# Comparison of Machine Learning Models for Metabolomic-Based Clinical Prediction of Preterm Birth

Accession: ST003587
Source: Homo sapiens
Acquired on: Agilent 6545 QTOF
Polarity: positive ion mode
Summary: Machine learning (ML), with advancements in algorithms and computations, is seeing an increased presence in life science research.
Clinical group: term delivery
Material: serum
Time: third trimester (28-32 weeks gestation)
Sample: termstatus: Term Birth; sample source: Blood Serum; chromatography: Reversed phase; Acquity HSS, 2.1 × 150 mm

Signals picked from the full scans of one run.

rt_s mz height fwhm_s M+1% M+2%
185 451.103 9.7e2 3 - -
185 130.526 5.2e3 4 - -
185 215.088 3.4e3 5 - -
185 184.094 1.4e3 5 - -
185 225.035 1.2e3 3 - -
185 276.143 1.0e3 5 - -
185 110.013 2.9e3 4 - -
185 265.023 1.4e3 4 - -
185 227.052 9.6e2 5 - -
185 138.513 8.8e2 3 - -
186 261.120 3.1e3 6 14 -
186 169.096 2.8e3 4 - -
186 239.088 1.7e3 4 - -
186 229.068 3.8e3 5 - -
186 201.073 3.8e3 6 - -
186 164.118 3.2e3 4 - -
186 199.094 3.2e3 7 - -
186 144.101 1.4e3 5 - -
186 271.114 9.3e2 7 - -
186 229.104 5.2e3 5 11 -
186 319.161 3.5e3 6 - -
186 224.089 2.3e3 5 - -
186 142.086 9.3e2 6 - -
187 213.109 9.6e2 6 - -
187 201.109 1.9e3 4 - -
187 280.078 1.0e3 3 - -
187 253.152 9.7e2 4 - -
187 194.117 9.4e2 8 - -
188 107.541 1.4e3 5 - -
188 200.127 1.1e3 3 - -
189 219.053 5.3e3 5 10 -
189 87.028 1.6e3 5 - -
189 204.159 1.5e3 4 - -
189 144.080 8.7e2 7 - -
189 319.136 1.1e3 7 - -
190 173.129 2.6e3 4 - -
190 329.203 1.6e3 4 - -
190 257.080 1.1e3 4 - -
191 213.073 6.7e3 5 - -
191 183.063 4.5e3 7 - -
191 106.041 2.1e3 4 - -
191 277.124 1.5e3 13 - -
191 234.099 1.0e3 5 - -
191 126.555 3.3e3 4 - -
191 367.230 2.4e3 3 15 -
191 128.107 1.2e3 4 - -
192 100.112 1.4e3 4 - -
192 168.100 1.1e3 6 - -
192 146.117 3.2e3 4 - -
192 126.054 1.7e3 4 - -
192 247.115 4.0e3 5 13 -
192 185.128 1.3e3 4 - -
193 108.044 1.1e3 4 - -
193 199.106 9.1e2 2 - -
193 287.109 1.8e3 7 - -
194 267.142 1.5e3 4 - -
194 190.097 1.6e3 3 - -
195 214.143 3.0e3 3 - -
195 143.070 2.5e3 4 - -
195 174.052 1.7e3 4 - -
195 180.063 1.2e3 6 - -
195 165.052 1.2e3 4 - -
195 152.070 4.7e3 4 8 -
195 113.059 1.1e3 5 - -
196 201.073 5.5e3 5 7 10
196 165.112 4.6e3 3 12 -
196 169.017 2.5e3 4 - -
196 261.121 1.9e3 7 - -
196 102.033 1.3e3 3 - -
196 182.138 9.4e2 3 - -
196 276.143 6.5e3 4 15 -
196 221.090 3.3e3 6 - -
196 249.064 1.6e3 3 - -
196 175.034 3.3e3 5 - -
196 404.214 2.9e3 5 22 -
196 153.052 1.5e3 6 - -
196 105.525 1.3e3 4 - -
196 491.655 1.3e3 3 50 -
196 103.075 8.9e2 4 - -
197 260.110 4.7e3 3 - -
197 199.067 3.7e3 3 - -
197 164.068 1.3e3 7 - -
197 191.042 9.2e2 5 - -
197 244.128 8.9e2 3 - -
197 169.060 3.5e3 3 - -
198 258.169 3.2e3 4 13 -
198 309.180 1.6e3 4 - -
198 273.130 2.0e3 8 - -
198 270.126 1.2e3 5 - -
198 250.104 1.1e3 4 - -
198 230.071 9.7e2 5 - -
199 191.092 6.3e3 3 13 -
199 272.135 1.2e3 3 - -
199 222.111 1.2e3 9 - -
199 209.078 6.4e3 5 11 -
199 211.093 5.8e3 13 - -
199 207.073 3.5e3 3 - -
199 256.115 1.3e3 5 - -
200 582.297 2.6e3 3 26 -
201 271.114 3.3e3 7 17 -
201 199.059 3.1e3 4 - -
201 283.164 1.3e3 11 - -
201 542.293 4.8e3 3 25 -
201 323.156 3.6e3 4 19 -
201 173.018 2.9e3 4 - -
201 182.080 2.7e3 4 - -
201 167.996 1.9e3 4 - -
201 145.086 1.8e3 4 - -
201 167.068 1.4e3 3 - -
201 351.151 1.4e3 6 23 -
201 169.047 1.3e3 3 - -
201 228.123 1.2e3 2 - -
201 220.058 1.1e3 3 - -
201 255.083 1.1e3 10 - -
201 247.048 3.9e3 4 8 -
201 191.029 1.5e3 4 - -
201 109.064 1.2e3 4 - -
201 104.518 9.4e2 3 - -
201 124.007 9.2e2 4 - -
201 254.100 8.8e2 7 - -
202 183.101 2.2e3 4 - -
202 254.138 1.8e3 9 - -
202 115.075 1.3e3 4 - -
202 103.528 9.5e2 4 - -
202 260.148 4.2e3 6 - -
202 432.209 2.4e3 4 22 -
202 275.085 1.7e3 3 - -
202 202.107 1.6e3 4 - -
202 243.182 5.2e3 3 25 -
202 241.068 3.4e3 5 28 -
202 334.172 1.9e3 3 21 -
203 184.097 2.3e3 4 - -
203 367.182 2.2e3 4 19 -
203 228.130 1.7e3 3 - -
203 163.034 1.3e3 3 - -
203 170.082 9.8e2 3 - -
203 485.356 1.3e3 4 32 -
203 202.047 9.5e2 5 - -
203 211.143 9.4e2 5 - -
203 120.080 2.7e3 4 - -
203 189.123 2.3e3 3 12 -
203 321.142 2.1e3 3 16 -
203 395.177 1.7e3 4 23 -
204 299.158 1.1e3 4 - -
204 409.192 9.0e2 4 - -
204 194.079 1.9e3 4 - -
204 249.156 1.4e3 3 - -
204 202.086 9.8e2 3 - -
204 298.095 8.7e2 3 - -
204 323.100 3.6e3 3 13 -
204 223.143 1.9e3 4 - -
204 233.089 1.6e3 3 - -
204 277.106 1.3e3 3 - -
205 139.051 5.9e3 3 - -
205 256.175 5.7e3 3 10 -
205 201.109 3.3e3 6 - -
205 293.146 5.3e3 5 - -
205 208.094 2.7e3 4 - -
205 219.054 2.5e3 4 - -
205 89.059 1.3e3 3 - -
205 205.044 1.1e3 4 - -
206 111.043 3.8e3 3 - -
206 87.028 1.6e3 3 - -
206 73.064 1.6e3 3 - -
206 145.016 9.3e2 3 - -
206 166.084 4.5e3 5 - -
206 167.001 3.1e3 3 - -
206 569.290 1.8e3 4 30 -
206 144.101 1.9e3 2 - -
206 271.078 8.9e2 11 - -
207 117.102 4.1e3 4 - -
207 241.154 1.2e3 5 - -
207 390.198 4.8e3 6 20 -
207 200.127 4.8e3 4 - -
207 267.131 2.1e3 6 - -
207 221.169 1.5e3 3 23 -
207 543.291 1.0e3 6 - -
207 406.193 9.1e2 3 - -
208 394.232 4.1e3 6 23 -
208 117.057 3.9e3 4 - -
208 160.075 2.8e3 4 - -
208 115.054 2.5e3 4 - -
208 91.054 2.4e3 4 - -
208 195.063 2.4e3 4 - -
208 152.081 2.0e3 4 - -
208 135.055 1.9e3 4 - -
208 122.026 9.6e2 4 - -
208 143.073 5.5e3 4 - -
208 130.065 4.9e3 4 11 -
208 142.065 3.2e3 4 - -
208 249.061 3.1e3 5 - -
208 302.146 2.0e3 3 - -
208 203.053 2.0e3 5 - -
208 289.048 1.7e3 4 - -
208 447.132 1.2e3 3 - -
208 297.091 1.9e3 4 - -
208 379.182 1.5e3 4 21 -
208 309.180 1.1e3 7 - -
209 257.099 2.8e3 21 - -
209 349.145 1.7e3 3 - -
209 432.218 9.4e2 2 - -
209 301.126 2.2e3 5 - -
209 266.099 1.5e3 3 - -
209 212.090 1.0e3 8 - -
209 431.225 4.5e3 3 - -
209 238.107 2.1e3 4 - -
209 208.101 1.2e3 1 - -
209 373.191 1.1e3 17 - -
210 178.133 7.4e3 5 10 -
210 346.180 1.9e3 4 - -
210 515.282 1.5e3 3 29 -
210 289.124 4.2e3 4 12 -
210 114.091 2.3e3 4 - -
210 321.150 2.2e3 7 13 -
210 464.235 1.9e3 4 25 -
211 269.099 5.3e3 4 - -
211 172.052 2.5e3 3 13 32
211 299.111 1.0e3 6 - -
211 197.128 2.4e3 6 12 -
211 235.154 1.9e3 3 - -
211 209.137 1.3e3 3 - -
212 237.159 4.1e3 4 17 -
212 240.122 2.9e3 4 - -
212 281.112 1.5e3 4 - -
212 258.109 1.3e3 4 - -
212 111.080 1.0e3 5 - -
212 262.104 8.8e2 5 - -
212 189.123 4.7e3 3 10 -
212 178.085 2.1e3 5 13 -
212 153.091 1.1e3 5 - -
212 255.132 9.2e2 5 - -
212 233.063 7.4e3 3 7 -
212 445.240 5.4e3 7 19 -
212 372.188 5.3e3 16 - -
212 213.073 2.4e3 4 - -
212 199.156 1.4e3 3 22 -
212 173.107 1.1e3 3 - -
212 253.153 1.0e3 4 - -
212 315.140 9.7e2 12 - -
213 257.045 2.8e3 5 - -
213 115.075 1.4e3 4 - -
213 177.050 1.2e3 7 - -
213 102.091 1.1e3 3 - -
213 61.007 1.1e3 7 - -
213 506.245 5.8e3 7 18 -
213 273.130 1.4e3 4 - -
214 316.128 5.5e3 8 17 -
214 319.162 3.9e3 9 - -
214 404.214 3.3e3 7 - -
214 337.172 2.1e3 5 16 -
214 410.226 1.4e3 7 23 -
214 215.022 1.0e3 4 - -
214 105.525 5.9e3 4 - -
214 432.209 4.2e3 5 - -
214 131.036 3.1e3 4 - -
214 96.520 2.3e3 4 - -
214 226.015 1.7e3 4 - -
214 193.045 1.2e3 5 - -
214 85.012 1.1e3 4 - -
215 113.059 6.9e3 4 7 -
215 153.052 6.0e3 4 8 -
215 150.043 5.2e3 3 15 -
215 263.135 4.7e3 3 - -
215 299.079 2.4e3 3 17 -
215 448.240 2.1e3 5 22 -
215 56.049 2.0e3 3 - -
215 240.159 1.2e3 4 - -
215 97.991 1.2e3 5 - -
215 126.091 5.3e3 3 - -
215 103.590 3.9e3 3 - -
215 299.145 2.5e3 6 - -
215 261.064 2.4e3 4 - -
215 210.043 1.9e3 4 - -
215 291.137 1.5e3 5 - -
215 195.149 1.2e3 3 - -
215 270.123 4.7e3 3 - -
215 148.112 4.5e3 3 11 -
215 140.068 2.6e3 13 - -
215 582.297 1.3e3 3 34 -
215 95.049 1.2e3 4 - -
215 433.211 9.1e2 5 - -
216 345.150 6.4e3 5 13 -
216 545.292 3.4e3 6 24 -
216 165.138 3.1e3 3 10 -
216 543.287 2.6e3 4 - -
216 180.063 2.2e3 4 - -
216 235.063 2.0e3 5 15 -
216 617.313 1.8e3 11 36 -
216 200.127 2.6e3 4 - -
216 298.125 1.1e3 4 - -
216 158.117 3.1e3 3 - -
216 418.227 2.6e3 10 18 -
216 259.114 2.5e3 4 16 -
216 211.057 1.8e3 4 - -
216 275.135 1.3e3 9 - -
216 109.041 1.2e3 4 - -
217 478.250 2.6e3 5 - -
217 180.099 1.7e3 4 - -
217 159.065 1.5e3 3 - -
217 168.099 1.4e3 4 - -
217 132.102 1.3e3 5 - -
217 242.138 1.0e3 8 - -
217 263.079 1.8e3 5 - -
217 243.119 1.4e3 13 - -
217 194.081 1.4e3 9 - -
217 154.084 1.1e3 4 - -
217 216.123 1.1e3 3 - -
217 225.073 4.1e3 4 13 -
217 303.140 3.3e3 4 - -
218 208.094 2.4e3 3 - -
218 141.091 1.2e3 4 - -
218 316.211 1.1e3 3 - -
218 259.078 8.9e2 4 - -
218 189.123 6.1e3 3 11 -
218 244.153 1.2e3 3 - -
218 228.133 1.0e3 3 - -
218 515.281 9.6e2 2 - -
218 142.133 1.5e3 3 - -
218 467.175 9.9e2 3 - -
219 304.137 1.2e3 3 - -
219 437.223 9.2e2 3 - -
219 314.149 9.1e2 3 - -
219 208.133 5.7e3 4 - -
220 245.099 4.8e3 8 - -
220 96.080 2.1e3 3 - -
220 413.214 2.0e3 6 - -
220 153.578 1.7e3 3 - -
220 311.126 1.6e3 3 - -
220 185.104 1.4e3 5 - -
220 171.099 1.2e3 4 - -
220 125.535 1.2e3 4 - -
220 117.549 3.2e3 4 - -
220 133.065 2.4e3 3 - -
220 198.083 1.5e3 3 - -
220 124.006 1.1e3 4 - -
220 97.538 9.8e2 4 - -
220 282.100 8.9e2 3 - -
220 239.070 8.8e2 4 - -
221 76.523 1.9e3 4 - -
221 234.109 1.3e3 3 - -
221 122.547 9.0e2 3 - -
221 212.118 1.9e3 5 - -
221 219.084 1.4e3 4 - -
221 239.136 1.4e3 3 - -
221 158.096 2.0e3 5 - -
221 253.105 1.9e3 6 - -
221 155.154 1.2e3 5 - -
222 322.116 9.4e2 5 28 -
222 255.170 4.5e3 3 15 -
222 184.097 2.2e3 3 - -
222 344.156 1.0e3 3 - -
223 161.065 4.3e3 3 14 -
223 301.204 1.2e3 2 - -
223 451.213 1.0e3 7 - -
223 283.174 6.9e3 3 - -
223 213.110 4.3e3 7 11 -
223 367.126 1.4e3 3 - -
223 238.104 1.2e3 4 - -
223 209.137 4.2e3 3 - -
223 110.536 1.6e3 4 - -
223 177.051 9.8e2 11 - -
223 137.559 9.1e2 3 - -
224 142.054 1.8e3 3 - -
224 130.029 1.3e3 4 - -
224 136.046 1.1e3 3 - -
224 226.164 9.0e2 3 - -
224 225.042 4.1e3 3 12 -
224 81.017 3.8e3 3 - -
224 163.072 3.1e3 3 7 -
224 207.062 3.1e3 6 - -
224 122.045 3.0e3 4 - -
224 131.049 2.3e3 4 - -
224 180.577 1.5e3 2 - -
224 102.032 1.5e3 4 - -
224 160.064 1.2e3 3 - -
225 169.086 1.9e3 7 - -
225 240.120 1.8e3 4 - -
225 249.071 1.4e3 5 - -
225 200.089 1.6e3 3 - -
225 653.360 1.6e3 3 32 -
225 187.096 1.1e3 11 - -
225 81.520 8.9e2 14 - -
225 252.133 1.6e3 3 - -
225 273.130 1.4e3 4 - -
225 284.182 1.0e3 6 - -
226 101.950 1.1e3 68 - -
226 264.122 9.6e2 4 - -
226 159.113 6.4e3 3 9 -
226 226.112 3.1e3 12 - -
226 129.102 2.6e3 4 - -
226 352.221 8.9e2 3 - -
226 239.138 1.6e3 5 - -
227 233.126 6.2e3 3 13 -
227 180.099 6.0e3 5 - -
227 314.180 1.1e3 3 - -
227 155.106 4.3e3 4 - -
227 239.088 3.9e3 6 13 -
227 359.166 2.7e3 4 17 -
227 190.083 2.4e3 4 - -
227 343.031 1.8e3 3 - -
